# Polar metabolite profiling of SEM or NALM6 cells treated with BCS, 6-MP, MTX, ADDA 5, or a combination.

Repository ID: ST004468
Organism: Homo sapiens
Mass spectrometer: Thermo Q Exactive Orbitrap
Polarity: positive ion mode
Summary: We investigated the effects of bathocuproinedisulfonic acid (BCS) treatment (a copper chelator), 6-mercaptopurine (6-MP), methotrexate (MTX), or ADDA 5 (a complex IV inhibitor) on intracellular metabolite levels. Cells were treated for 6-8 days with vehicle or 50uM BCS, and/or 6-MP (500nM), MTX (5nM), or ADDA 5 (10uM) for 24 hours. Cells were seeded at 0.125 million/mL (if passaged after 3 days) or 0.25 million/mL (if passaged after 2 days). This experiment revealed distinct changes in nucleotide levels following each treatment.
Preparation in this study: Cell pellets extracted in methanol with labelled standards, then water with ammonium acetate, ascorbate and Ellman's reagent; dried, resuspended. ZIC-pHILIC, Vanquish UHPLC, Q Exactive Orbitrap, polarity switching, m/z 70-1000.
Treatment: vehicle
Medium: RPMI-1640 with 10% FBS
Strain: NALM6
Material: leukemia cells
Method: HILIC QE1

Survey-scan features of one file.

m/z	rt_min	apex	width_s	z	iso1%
170.081	9.77	6.3e4	63	-	-
175.071	9.77	6.2e4	11	-	-
249.071	9.77	5.7e4	11	-	-
111.091	9.80	6.7e5	11	-	-
197.092	9.80	5.7e5	73	-	-
371.129	9.80	3.0e5	21	-	-
721.505	9.80	2.8e5	11	1	62
172.024	9.80	2.1e5	24	-	-
444.379	9.80	1.9e5	39	-	-
370.167	9.80	1.6e5	29	-	-
449.104	9.80	1.3e5	58	-	-
428.384	9.80	1.3e5	23	-	-
280.066	9.80	1.3e5	18	-	-
332.108	9.80	9.6e4	20	-	-
337.135	9.80	9.4e4	23	-	-
314.134	9.80	8.7e4	20	-	-
258.072	9.80	7.9e4	10	-	-
315.081	9.80	6.9e4	11	-	-
466.129	9.80	6.8e4	10	-	-
100.082	9.82	1.6e5	36	-	-
161.082	9.82	1.0e5	24	-	-
139.086	9.82	9.2e4	73	-	-
181.990	9.82	7.7e4	62	-	-
220.092	9.85	9.2e4	16	-	-
295.077	9.88	1.6e5	16	-	-
461.206	9.91	1.5e5	39	-	-
280.101	9.91	8.3e4	31	-	-
519.259	9.93	1.3e5	60	-	-
194.117	9.93	1.2e5	71	-	-
192.076	9.93	7.7e4	41	-	-
133.079	9.93	7.3e4	49	-	-
531.157	9.96	4.0e5	20	-	-
178.122	9.96	1.8e5	39	-	-
306.081	9.96	1.7e5	68	-	-
230.027	9.96	1.6e5	52	-	-
289.066	9.96	1.1e5	47	-	-
182.165	9.96	1.0e5	107	-	-
394.097	9.96	8.5e4	28	-	-
433.330	9.96	8.5e4	16	-	-
270.148	9.96	6.7e4	16	-	-
177.039	9.96	5.5e4	10	-	-
303.082	9.99	9.1e5	7	-	-
489.084	9.99	5.7e5	18	1	20
313.124	9.99	5.1e5	10	-	-
257.076	9.99	5.0e5	8	-	-
329.061	9.99	4.8e5	16	-	-
247.092	9.99	4.2e5	7	-	-
364.098	9.99	3.9e5	37	-	-
361.123	9.99	3.8e5	8	-	-
484.129	9.99	3.6e5	20	-	-
407.129	9.99	3.4e5	7	-	-
230.113	9.99	2.8e5	34	-	-
430.108	9.99	2.6e5	31	-	-
300.068	9.99	2.5e5	10	-	-
343.113	9.99	2.4e5	7	-	-
318.080	9.99	2.4e5	60	-	-
451.119	9.99	2.4e5	18	-	-
387.103	9.99	1.8e5	8	-	-
404.130	9.99	1.8e5	44	-	-
389.118	9.99	1.7e5	10	-	-
228.050	9.99	1.6e5	28	-	-
415.098	9.99	1.6e5	5	-	-
294.129	9.99	1.6e5	26	-	-
376.134	9.99	1.5e5	26	-	-
469.129	9.99	1.5e5	34	-	-
385.027	9.99	1.5e5	13	-	-
377.118	9.99	1.2e5	23	-	-
467.101	9.99	1.2e5	18	-	-
307.076	9.99	1.2e5	39	-	-
344.058	9.99	1.1e5	31	-	-
387.064	9.99	1.1e5	28	-	-
207.061	9.99	9.9e4	18	-	-
163.071	9.99	9.1e4	8	-	-
279.082	9.99	8.5e4	21	-	-
172.141	9.99	8.2e4	21	-	-
225.086	9.99	8.1e4	16	-	-
199.071	9.99	7.2e4	15	-	-
135.055	9.99	7.0e4	26	-	-
189.196	9.99	6.9e4	10	-	-
250.055	9.99	6.7e4	18	-	-
497.124	9.99	6.4e4	21	-	-
118.079	9.99	6.3e4	13	-	-
208.060	9.99	6.3e4	10	-	-
128.070	9.99	6.2e4	10	-	-
100.039	9.99	6.0e4	21	-	-
178.071	10.01	7.1e4	28	-	-
123.079	10.04	5.2e5	10	-	-
126.066	10.04	1.6e5	115	-	-
135.080	10.04	1.2e5	62	-	-
237.163	10.04	9.6e4	39	-	-
84.055	10.04	8.5e4	18	-	-
161.055	10.04	6.9e4	18	-	-
89.071	10.04	6.8e4	8	-	-
362.069	10.07	4.1e5	13	-	-
529.140	10.07	1.6e5	26	-	-
449.091	10.07	9.6e4	15	-	-
135.101	10.07	9.0e4	37	-	-
412.389	10.07	8.4e4	24	-	-
358.124	10.10	1.6e5	28	-	-
410.373	10.10	1.0e5	31	-	-
